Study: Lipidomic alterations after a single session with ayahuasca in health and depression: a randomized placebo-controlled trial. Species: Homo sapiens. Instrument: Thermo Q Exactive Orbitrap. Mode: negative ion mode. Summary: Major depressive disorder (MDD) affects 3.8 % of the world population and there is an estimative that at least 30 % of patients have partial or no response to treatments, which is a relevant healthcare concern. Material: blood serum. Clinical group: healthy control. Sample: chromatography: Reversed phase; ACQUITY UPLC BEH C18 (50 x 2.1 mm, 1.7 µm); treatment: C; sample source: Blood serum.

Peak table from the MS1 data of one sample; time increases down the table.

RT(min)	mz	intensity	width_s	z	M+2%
13.31	192.9586	6.6e6	37	-	-
13.32	356.9649	1.9e6	23	-	-
13.32	383.9839	1.0e6	20	-	-
13.32	530.9997	5.4e5	12	-	-
13.35	274.9620	1.8e6	25	-	-
13.35	352.9291	1.0e6	14	-	-
13.35	137.0275	6.2e5	11	-	-
13.35	574.9661	5.4e5	11	-	-
13.36	381.0093	1.0e7	23	-	-
13.36	219.9775	3.4e6	51	-	-
13.36	194.9557	2.2e6	36	-	-
13.36	239.0597	1.1e6	23	-	-
13.36	400.9986	1.1e6	15	1	32
13.36	217.0896	5.2e5	15	-	-
13.37	127.0013	3.5e6	17	-	-
13.37	818.5924	1.2e6	23	1	-
13.37	213.0257	7.9e5	12	-	-
13.37	447.0351	6.3e5	17	-	-
13.37	232.9245	6.1e5	15	-	-
13.38	448.9969	1.2e6	14	-	-
13.38	394.9813	6.4e5	12	1	-
13.40	284.9906	2.8e6	15	1	-
13.40	236.9923	2.8e6	16	-	-
13.40	300.0096	2.5e6	26	1	-
13.40	478.9851	5.7e5	15	-	-
13.41	382.0127	1.2e6	22	-	-
13.41	176.9810	8.9e5	47	-	-
13.42	202.9875	1.0e7	23	-	-
13.42	366.9936	2.2e6	12	1	-
13.42	442.9798	1.6e6	10	-	-
13.42	187.0099	1.5e6	18	-	-
13.42	254.9488	1.0e6	11	-	-
13.42	344.9989	9.5e5	12	-	-
13.42	606.9861	7.4e5	10	-	-
13.42	334.9703	6.9e5	9	-	-
13.42	459.9701	6.8e5	16	-	-
13.43	299.0061	2.9e7	28	-	-
13.43	283.0287	5.8e6	22	-	-
13.43	621.0016	2.3e6	15	-	-
13.43	476.9846	1.7e6	12	1	-
13.43	365.0315	1.5e6	20	1	-
13.43	524.9828	1.3e6	11	-	-
13.43	568.9481	1.0e6	12	-	-
13.43	377.9667	9.5e5	15	-	-
13.43	396.9829	9.0e5	7	-	-
13.43	703.0048	8.5e5	13	-	-
13.43	514.9543	8.2e5	12	-	-
13.43	302.9990	7.9e5	18	-	-
13.43	600.9691	6.6e5	8	-	-
13.45	441.0178	3.0e6	14	-	-
13.45	360.9767	2.2e6	15	1	-
13.45	350.9477	1.7e6	13	-	-
13.45	775.6132	1.5e6	3	1	-
13.45	540.3214	1.3e6	7	-	-
13.45	432.9507	1.2e6	17	-	-
13.45	285.0262	8.9e5	22	-	-
13.45	269.0132	6.5e5	10	-	-
13.45	352.9448	5.4e5	13	-	-
13.46	456.9956	1.3e7	15	1	-
13.46	538.9985	5.9e6	15	1	-
13.46	614.9846	4.8e6	13	-	-
13.46	216.9942	1.2e6	22	-	-
13.46	574.9516	6.8e5	7	1	-
13.46	778.9910	6.7e5	12	-	-
13.47	360.0167	2.3e6	17	-	-
13.47	217.0389	1.9e6	27	1	-
13.47	523.0210	1.4e6	12	1	-
13.47	533.9848	8.0e5	15	-	-
13.47	778.5877	8.0e5	7	1	-
13.47	203.9908	6.3e5	17	-	-
13.48	460.9885	5.8e5	18	-	-
13.48	379.0035	5.5e5	10	1	-
13.50	201.0255	3.8e7	26	1	13
13.50	374.9922	3.3e7	18	1	1
13.50	220.9959	4.5e6	27	-	-
13.50	442.0201	8.4e5	12	-	-
13.50	501.0264	5.6e5	13	-	-
13.51	217.0030	2.2e8	28	1	1
13.51	359.0148	1.2e7	15	-	-
13.51	532.9815	5.4e6	15	-	-
13.51	517.0038	2.9e6	13	1	14
13.51	696.9879	2.2e6	12	-	-
13.51	361.0114	1.5e6	15	1	18
13.51	378.9851	1.4e6	18	-	-
13.51	599.0073	1.3e6	12	1	20
13.51	343.0371	1.0e6	16	1	30
13.51	615.9880	8.5e5	14	1	-
13.51	284.0299	8.0e5	22	1	-
13.51	854.9767	5.7e5	9	-	-
13.51	681.0105	5.7e5	15	-	-
13.52	772.9741	9.6e5	15	-	-
13.54	216.9921	1.5e6	27	-	-
13.54	690.9708	1.0e6	13	1	-
13.54	216.9889	6.5e5	23	-	-
13.54	217.0883	6.2e5	8	-	-
13.62	686.5695	1.2e6	5	1	-
13.62	659.5507	8.8e5	4	1	45
13.62	540.3215	8.3e5	4	-	-
13.68	123.9020	7.5e5	21	-	-
13.68	134.8651	6.7e5	13	-	-
13.69	132.8678	1.1e6	14	-	-
13.78	276.9313	9.3e5	5	-	-
13.78	194.9281	8.4e5	6	-	-
13.78	254.9493	8.2e5	7	-	-
13.83	146.9659	1.5e7	13	-	-
